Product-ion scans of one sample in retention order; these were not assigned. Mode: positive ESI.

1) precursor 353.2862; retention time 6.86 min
strong (>30%): 331.3027
medium (5-30%): 353.2855 349.3169 332.3102 313.2899 147.0828 131.0871 117.0714 97.1018 95.0164 93.0363 79.0223 77.0046 75.0258

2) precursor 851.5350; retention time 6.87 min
strong (>30%): 851.5372 835.7764 808.0031
medium (5-30%): 847.5739 836.7462 806.5143 805.5466 692.4441 523.4239 367.2848 359.9521 267.0140 248.9824 248.0123

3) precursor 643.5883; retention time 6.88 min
strong (>30%): 643.5884 391.3079 171.0143
medium (5-30%): 407.3004 393.3070 392.3079 173.0127 172.0135 155.0193 153.0034 139.0267 137.0081 121.0111
weak (<5%): 365.1260

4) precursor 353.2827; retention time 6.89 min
strong (>30%): 331.3029 313.2926
medium (5-30%): 353.2855 350.3166 349.3128 335.2911 332.3075 149.0967 147.0831 131.0882 117.0727 95.0160 77.0049 75.0262

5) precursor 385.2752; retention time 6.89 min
strong (>30%): 385.2743 143.0131
medium (5-30%): 383.3197 383.2470 273.0303 268.0842 225.0887 192.9819 161.0313 159.0396 157.0322 151.0473 131.0498 128.0288

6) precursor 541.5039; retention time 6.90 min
strong (>30%): 541.5018
medium (5-30%): 539.5435 507.5172 473.9175 317.1295 289.2369 288.1156 273.6997 261.1105 242.2853 237.1110 217.2060 182.1496 107.0861

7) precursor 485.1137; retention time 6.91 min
strong (>30%): 485.1116
medium (5-30%): 483.3103 318.1687 301.0582 299.0731 269.0046 227.0381 225.0466 223.0682
weak (<5%): 482.4088 302.0630 300.0713 231.0036 226.0504

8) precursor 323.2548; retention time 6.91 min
strong (>30%): 323.2528 321.2401 137.0555
medium (5-30%): 306.2677 221.1870 179.1029 150.1105 143.1066 137.0777 136.0555 109.0249 105.0674 83.0047 80.0215

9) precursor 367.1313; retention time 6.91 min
strong (>30%): 367.1363 365.1372 197.0601
medium (5-30%): 243.1004 198.0645 141.0700

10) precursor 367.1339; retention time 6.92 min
strong (>30%): 367.1316 365.1346 197.0611
medium (5-30%): 365.1961 198.0623 141.0700
weak (<5%): 365.0741

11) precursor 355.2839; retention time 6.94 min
strong (>30%): 355.2837 331.3028 313.2924
medium (5-30%): 349.3114 333.3086 332.3072 314.2943 147.0809 131.0896 117.0725 113.0261 95.0150 77.0059 75.0265

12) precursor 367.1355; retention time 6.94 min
strong (>30%): 365.1352
weak (<5%): 365.2565 365.0775 344.2682 198.0651 197.0615 125.0244

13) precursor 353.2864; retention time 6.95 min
strong (>30%): 331.3026
medium (5-30%): 353.2845 350.3140 349.3150 332.3066 313.2935 147.0860 145.1028 131.0887 117.0727 95.0157 93.0351 77.0054 75.0257

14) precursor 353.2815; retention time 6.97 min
strong (>30%): 331.3026
medium (5-30%): 353.2865 349.3106 332.3062 313.2902 149.0983 147.0851 135.0834 131.0880 117.0719 95.0165 79.0211 77.0057 75.0259

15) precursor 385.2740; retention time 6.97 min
strong (>30%): 385.2716 143.0137
medium (5-30%): 383.2699 374.8263 345.0416 291.2085 279.2482 250.1425 233.0418 221.0668 157.0314 149.1297 147.0388 95.0147

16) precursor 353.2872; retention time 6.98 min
strong (>30%): 332.3065 331.3036
medium (5-30%): 353.2831 349.3136 314.2891 313.2933 149.1002 147.0830 135.0862 131.0902 117.0746 95.0153 79.0193 77.0056

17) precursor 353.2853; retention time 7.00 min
strong (>30%): 331.3029 313.2926
medium (5-30%): 353.2849 349.3116 332.3038 314.2881 147.0835 131.0873 117.0727 95.0168 93.0365 77.0057
weak (<5%): 135.0851 75.0254

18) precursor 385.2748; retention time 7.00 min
strong (>30%): 385.2745 143.0133
medium (5-30%): 383.3205 383.2749 383.2072 362.8582 360.2292 251.1538 171.0139 159.0317 157.0284 144.9989 131.9910 114.9525

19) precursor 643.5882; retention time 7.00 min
strong (>30%): 643.5890 171.0139
medium (5-30%): 392.3138 391.3089 365.1292 173.0154 172.0130 155.0187 153.0040 137.0076 121.0103
weak (<5%): 170.9819 157.0207 139.0252

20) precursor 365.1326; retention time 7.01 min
strong (>30%): 365.1363
weak (<5%): 307.2713 302.1927 285.2817 234.9919 197.0599 186.9931 179.0671 175.1216 165.0215 139.0326 123.1164 106.0025 87.0427

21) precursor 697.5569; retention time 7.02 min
strong (>30%): 697.5588 455.3011 369.2821 367.2668
medium (5-30%): 456.2995 370.2822 368.2675 360.7865 357.7777 337.1049 247.0167 213.0075 188.0261 175.0020

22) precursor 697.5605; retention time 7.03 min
strong (>30%): 697.5643 455.2960
medium (5-30%): 679.5625 525.3774 456.3020 385.2742 369.2797 368.2720 367.2615 353.2857 215.0533 213.0081 197.0123 188.0303

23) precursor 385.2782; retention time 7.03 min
strong (>30%): 143.0123
medium (5-30%): 383.2867 351.8158 319.1020 257.2290 159.0298 157.0291 149.9850 144.0090 135.0321 131.0529 128.0291 101.0728 99.9929

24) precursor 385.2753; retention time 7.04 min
strong (>30%): 385.2743 157.0299 143.0127
medium (5-30%): 383.3430 383.1956 270.1482 263.2307 213.1449 199.0773 171.0452 128.0275 116.9947 114.0118 95.0156

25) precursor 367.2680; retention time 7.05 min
strong (>30%): 365.1356

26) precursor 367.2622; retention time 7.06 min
strong (>30%): 367.2638 365.1372

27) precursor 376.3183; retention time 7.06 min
strong (>30%): 376.3227
medium (5-30%): 374.2856 332.2946 331.3092 302.2162 179.0659 157.1061 149.0606 149.0268 134.9670 129.0689 127.1487 124.0399 95.0181

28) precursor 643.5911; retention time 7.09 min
strong (>30%): 643.5897 391.3100 171.0135
medium (5-30%): 392.3094 173.0145 155.0189 153.0049 137.0089 121.0130
weak (<5%): 393.3149 189.0231 156.0195 154.0031 138.0114

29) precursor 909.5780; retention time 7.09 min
strong (>30%): 909.5800
medium (5-30%): 907.8593 907.6262 905.6465 892.8356 891.8336 863.5763 863.5360 578.5303 577.5480 499.3855 498.3940 391.3039 164.9272

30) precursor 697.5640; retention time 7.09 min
strong (>30%): 697.5621 455.2960 369.2776
medium (5-30%): 694.5011 456.2941 387.2660 368.2610 367.2643 353.2663 337.1191 229.0026 213.0072 188.0315 133.9193

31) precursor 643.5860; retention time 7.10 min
strong (>30%): 643.5866 391.3059 171.0143
medium (5-30%): 392.3067 389.2909 173.0136 172.0108 155.0183 153.0030 137.0087 121.0120
weak (<5%): 174.0128 154.0043 139.0060

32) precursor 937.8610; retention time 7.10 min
strong (>30%): 937.8644 197.0117
medium (5-30%): 435.2763 247.0071 232.9952 231.0162 229.0021 214.9862 213.0050 198.9923 198.0131 194.9962 180.9803 179.0013

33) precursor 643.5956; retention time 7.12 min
strong (>30%): 643.5870 171.0141
medium (5-30%): 392.3072 391.3061 172.0143 155.0188 153.0042 137.0090 121.0127
weak (<5%): 407.3000 393.3034 173.0110 157.0018 122.0125

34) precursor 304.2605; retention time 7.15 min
strong (>30%): 304.2635
medium (5-30%): 272.1792 259.2523 218.1910 113.0587 96.0853 84.0841
weak (<5%): 163.0630 161.1310 149.0982 127.1464

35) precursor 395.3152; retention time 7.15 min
strong (>30%): 395.3133
medium (5-30%): 393.2643 354.2921 353.2870 337.1081 307.9824 243.1416 199.0206 177.1636 167.0635 145.0994 133.0980 107.0487 97.1057

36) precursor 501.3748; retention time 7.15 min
strong (>30%): 501.3745
medium (5-30%): 499.3969 498.3867 498.2844 368.2878 358.1862 243.0502 237.8193 230.9460 221.1518 185.1195 143.0140 141.0735 113.1003

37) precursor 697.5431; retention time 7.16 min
strong (>30%): 455.3018
medium (5-30%): 695.5095 456.2995 377.3012 369.2882 369.2435 368.2639 367.2633 355.1805 338.1073 337.0997 201.0464 188.0294 171.0133

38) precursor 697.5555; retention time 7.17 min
strong (>30%): 697.5602 456.3034 455.2953
medium (5-30%): 695.4323 679.5861 429.3071 369.2860 367.2610 353.2852 337.1103 229.0009 171.0134
weak (<5%): 511.3559 230.0425

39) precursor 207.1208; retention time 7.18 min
strong (>30%): 165.1132 148.0870 124.0877
medium (5-30%): 173.0105 167.1030 166.1163 156.0560 152.9875 147.8534 125.0892 124.1198 84.0629 84.0428 83.0615

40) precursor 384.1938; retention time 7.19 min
strong (>30%): 384.1927 143.0132
medium (5-30%): 382.3413 360.8121 359.1329 356.1263 311.2505 303.3270 235.1150 157.0285 144.0165 132.9931 129.0540 116.9993

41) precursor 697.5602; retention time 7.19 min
strong (>30%): 697.5588 455.2962
medium (5-30%): 695.5287 456.2992 367.2632 337.1018 229.0032 213.0063
weak (<5%): 680.5359 594.4394 341.1908 337.2265 331.2696 188.0262

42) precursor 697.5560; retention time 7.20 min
strong (>30%): 697.5562 455.2999
medium (5-30%): 695.4218 457.2989 456.3043 388.2630 369.2838 368.2674 367.2710 365.2646 353.2823 337.1035 174.0185 98.9887

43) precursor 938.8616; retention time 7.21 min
strong (>30%): 938.8634 229.0019 214.9845 213.0053 197.0133
medium (5-30%): 435.2784 247.0130 235.0030 232.9946 217.0030 216.9828 210.9924 194.9941 180.9814

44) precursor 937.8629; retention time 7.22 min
strong (>30%): 937.8629
medium (5-30%): 247.0122 232.9940 229.0009 217.0042 214.9876 213.0067 210.9938 198.9903 198.0083 197.0127 180.9814 179.0007
weak (<5%): 215.9862

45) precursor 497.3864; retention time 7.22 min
strong (>30%): 497.3853
medium (5-30%): 495.3082 359.2853 261.1748 255.1454 221.1622 215.0240 200.0925 199.0071 190.9673 180.1177 171.0151 137.0468 85.1046

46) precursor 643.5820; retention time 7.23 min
strong (>30%): 643.5889 171.0143
medium (5-30%): 392.3083 391.3043 172.0174 155.0199 153.0031 137.0088
weak (<5%): 337.1048 173.0097 157.0175 139.0220 138.0080 121.0140

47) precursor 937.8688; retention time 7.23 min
strong (>30%): 937.8683 229.0024
medium (5-30%): 449.2959 435.2819 247.0111 230.0012 214.9874 213.0067 210.9931 198.9900 197.0120 196.9751 194.9951 178.9995

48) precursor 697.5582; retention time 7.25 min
strong (>30%): 697.5593 367.2651
medium (5-30%): 680.5526 679.5521 456.2976 455.2979 325.2011 213.0089
weak (<5%): 695.4559 458.3080 457.2871 455.2320 365.2586 273.0926

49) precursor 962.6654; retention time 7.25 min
strong (>30%): 962.6630 87.0444
medium (5-30%): 921.5892 917.6580 682.3392 575.4542 484.7839 475.1627 405.3835 337.1969 294.3337 214.0009 211.0019 140.9583

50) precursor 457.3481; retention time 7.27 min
strong (>30%): 457.3490
medium (5-30%): 455.3544 437.3550 364.0447 309.7593 299.3091 256.9614 185.0521 167.0809 159.0188 84.0498
weak (<5%): 174.9991 171.0182 166.9156

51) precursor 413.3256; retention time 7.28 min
strong (>30%): 413.3243
medium (5-30%): 411.2642 158.9896
weak (<5%): 411.1982 354.2693 352.2822 329.2594 323.2673 267.2353 249.2389 214.8450 191.1767 155.0279 140.9775

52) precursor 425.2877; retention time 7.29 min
strong (>30%): 425.2836
medium (5-30%): 423.3162 411.2753 407.3277 388.4002 385.2716 381.9832 371.0939 308.2704 295.1835 217.1932 211.0955 190.1128 95.0848

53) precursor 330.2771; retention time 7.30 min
strong (>30%): 330.2725 149.0581
medium (5-30%): 312.1923 155.0735
weak (<5%): 295.2072 291.2653 279.2377 267.0415 191.1045 188.1550 157.1060 150.0628 85.0649 83.0860

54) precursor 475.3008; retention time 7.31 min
strong (>30%): 475.3014 419.2330 363.1714 307.1101 251.0469
medium (5-30%): 473.2806 472.3338 432.2404 420.2249 419.0941 308.1058 171.0099 155.0188 153.0696

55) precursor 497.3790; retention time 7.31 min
strong (>30%): 497.3799
medium (5-30%): 494.5712 475.3773 441.4487 441.2254 412.0909 339.1521 155.9794 119.0869
weak (<5%): 495.3309 448.9298 371.3682 216.1471 151.1504

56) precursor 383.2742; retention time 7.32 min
strong (>30%): 383.2760 143.0125
medium (5-30%): 381.3106 381.2584 300.2362 255.1207 187.1494 169.1972 152.0903 149.0432 145.1127 121.0691 114.0354 87.0434

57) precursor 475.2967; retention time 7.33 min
strong (>30%): 475.3008 473.2957 419.2344 363.1728 307.1072 251.0473
medium (5-30%): 473.3800 473.3380 472.3269 420.2406 364.1724 252.0493 171.0145 137.0115

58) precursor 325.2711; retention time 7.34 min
strong (>30%): 325.2703
medium (5-30%): 323.2503
weak (<5%): 320.8297 320.7738 308.1797 286.2742 283.3004 282.1639 148.1078 137.1311 123.0443 117.0718 111.1142 97.0921

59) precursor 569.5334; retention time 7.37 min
strong (>30%): 569.5317
medium (5-30%): 374.8363 317.2500 313.2755 305.2505 236.0991 185.1155 145.0975 142.9462 139.1504 95.0156 77.0035
weak (<5%): 366.1426 122.0733

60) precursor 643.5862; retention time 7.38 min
strong (>30%): 643.5898 171.0137
medium (5-30%): 392.3080 391.3061 172.0135 155.0178 153.0032 137.0091 121.0119
weak (<5%): 407.2950 393.2992 173.0104 156.0238 139.0252

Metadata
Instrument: maXis
Run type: blank
Data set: Danone fermentation study
Repository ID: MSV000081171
